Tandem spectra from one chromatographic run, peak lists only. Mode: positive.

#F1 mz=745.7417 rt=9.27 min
736.6418 | 100
519.4382 | 67
439.3763 | 63
491.4060 | 22
463.3765 | 21
575.4996 | 20
547.4674 | 19
88.1127 | 16
437.3599 | 11
745.7368 | 9

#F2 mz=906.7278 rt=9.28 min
906.7281 | 100
736.6404 | 56
519.4382 | 32
439.3758 | 26
184.0724 | 15
745.7383 | 10
547.4677 | 10
575.5012 | 10
491.4074 | 10
463.3762 | 7

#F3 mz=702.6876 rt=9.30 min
369.3506 | 100
696.5889 | 74
642.6321 | 18
702.6846 | 10
311.2215 | 6
293.2099 | 5

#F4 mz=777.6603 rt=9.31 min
702.5490 | 100
369.3495 | 85
696.5914 | 83
702.6816 | 26
642.6303 | 21
59.0629 | 20
88.1131 | 6
311.2206 | 6

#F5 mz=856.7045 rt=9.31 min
777.6719 | 100
702.5487 | 83
696.5920 | 68
184.0727 | 50
369.3510 | 40
600.5059 | 30
777.6027 | 20
642.6332 | 18
578.5211 | 17
599.5019 | 17

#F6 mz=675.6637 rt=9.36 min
640.6240 | 100
360.3507 | 59
675.6619 | 20
642.2775 | 10
658.6367 | 6

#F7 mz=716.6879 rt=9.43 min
680.6187 | 100
712.6417 | 62
495.4409 | 50
467.4086 | 33
439.3771 | 29
523.4692 | 8
716.6926 | 8
712.5692 | 7
59.0628 | 5
369.3517 | 5

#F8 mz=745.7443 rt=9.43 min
736.6427 | 100
680.6171 | 85
712.6398 | 43
577.5167 | 36
439.3763 | 35
495.4386 | 32
463.3742 | 26
467.4098 | 19
437.3606 | 18
519.4352 | 9

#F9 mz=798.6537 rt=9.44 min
788.6711 | 100
491.4081 | 25
798.6565 | 16
493.4239 | 16
599.5005 | 15
391.2838 | 14
767.6146 | 10
489.3899 | 9
575.5009 | 9
762.6583 | 8

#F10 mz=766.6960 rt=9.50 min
766.6873 | 100
369.3503 | 19
184.0729 | 2
102.1282 | 1
521.4457 | 1
549.4791 | 1
468.4115 | 1
548.4727 | 1
577.5098 | 1
467.4033 | 1

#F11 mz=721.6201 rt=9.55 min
685.5471 | 100
721.6195 | 71
59.0628 | 35
536.4360 | 28
317.2073 | 14
685.6166 | 10
370.3512 | 8
369.3354 | 6
444.3750 | 5

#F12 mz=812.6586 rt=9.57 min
782.5648 | 100
743.6115 | 87
796.6385 | 85
184.0726 | 39
776.6733 | 30
782.7181 | 23
782.6378 | 10
796.7232 | 9
575.5004 | 9
753.6646 | 8

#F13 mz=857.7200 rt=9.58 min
819.6423 | 100
814.6868 | 63
857.7148 | 42
812.6146 | 7
184.0715 | 6
519.4382 | 6
797.6653 | 6
517.4250 | 5
597.4847 | 5
493.4215 | 4

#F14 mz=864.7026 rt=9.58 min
819.6420 | 100
857.7138 | 75
814.6867 | 64
591.4959 | 49
565.4803 | 29
577.5148 | 20
551.4985 | 17
519.4365 | 15
847.7343 | 10
184.0730 | 9

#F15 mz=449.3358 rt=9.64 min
413.2651 | 100
59.0625 | 51
383.3287 | 36
383.3478 | 5
301.1407 | 5

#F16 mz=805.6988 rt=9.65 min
760.5800 | 100
758.5665 | 94
184.0729 | 44
805.6988 | 43
59.0629 | 12
413.2636 | 8

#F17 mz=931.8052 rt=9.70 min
871.6730 | 100
931.8014 | 63
866.7160 | 40
874.6945 | 16
874.7641 | 13
849.6900 | 5

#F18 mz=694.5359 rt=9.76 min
478.3849 | 100
579.5281 | 99
694.5330 | 34
579.5516 | 29
478.4190 | 15
579.4890 | 8

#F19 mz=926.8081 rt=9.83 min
918.7481 | 100
599.4991 | 23
597.4841 | 20
621.4834 | 15
901.7230 | 10
619.5278 | 8
623.4985 | 8

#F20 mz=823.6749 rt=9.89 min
823.6771 | 100
521.4557 | 24
601.5184 | 15
519.4401 | 15
547.4717 | 14
818.7219 | 10
573.4866 | 10
575.5027 | 5
545.4547 | 4
801.6915 | 2

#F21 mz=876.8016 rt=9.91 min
873.6911 | 100
862.7711 | 11
876.7947 | 8
102.1294 | 5

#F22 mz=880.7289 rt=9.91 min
873.6909 | 100
880.7271 | 43
876.7009 | 21
876.7935 | 13
862.7752 | 10

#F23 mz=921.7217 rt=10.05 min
600.5043 | 100
904.7414 | 83
599.5002 | 73
602.5192 | 63
624.5037 | 58
601.5157 | 47
623.4996 | 39
622.4877 | 25
626.5183 | 19
621.4833 | 16

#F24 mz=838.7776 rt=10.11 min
832.7336 | 100
535.4698 | 24
838.7775 | 23
573.4852 | 19
768.7039 | 17
575.5003 | 15
537.4846 | 14
559.4711 | 14
561.4845 | 14
88.1132 | 11

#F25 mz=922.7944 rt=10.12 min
901.7201 | 100
625.5151 | 25
905.7516 | 22
576.5051 | 17
577.5085 | 15
599.5016 | 11
601.5137 | 9
575.5011 | 9
875.7061 | 9
649.5091 | 7

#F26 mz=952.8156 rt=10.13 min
940.8249 | 100
925.7206 | 77
937.7929 | 30
952.8190 | 10
922.7722 | 9

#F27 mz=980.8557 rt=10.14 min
966.8406 | 100
980.8559 | 34
952.7379 | 18
940.8253 | 14
102.1284 | 11
925.7190 | 9
966.6605 | 4

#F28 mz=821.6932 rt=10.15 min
548.4724 | 100
576.5033 | 98
524.4719 | 83
547.4695 | 78
522.4573 | 71
523.4692 | 69
575.5010 | 58
521.4542 | 54
550.4890 | 49
549.4849 | 29

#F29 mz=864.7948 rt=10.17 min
858.7507 | 100
864.7917 | 46
561.4855 | 33
599.4992 | 22
601.5153 | 15
563.5002 | 12
88.1134 | 12
559.4692 | 11
841.7232 | 10
577.5173 | 7

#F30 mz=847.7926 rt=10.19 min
549.4814 | 100
550.4845 | 85
574.4852 | 84
602.5163 | 81
576.4999 | 73
548.4702 | 72
573.4821 | 68
575.4969 | 63
547.4668 | 63
601.5135 | 56

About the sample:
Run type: pooled QC
Project: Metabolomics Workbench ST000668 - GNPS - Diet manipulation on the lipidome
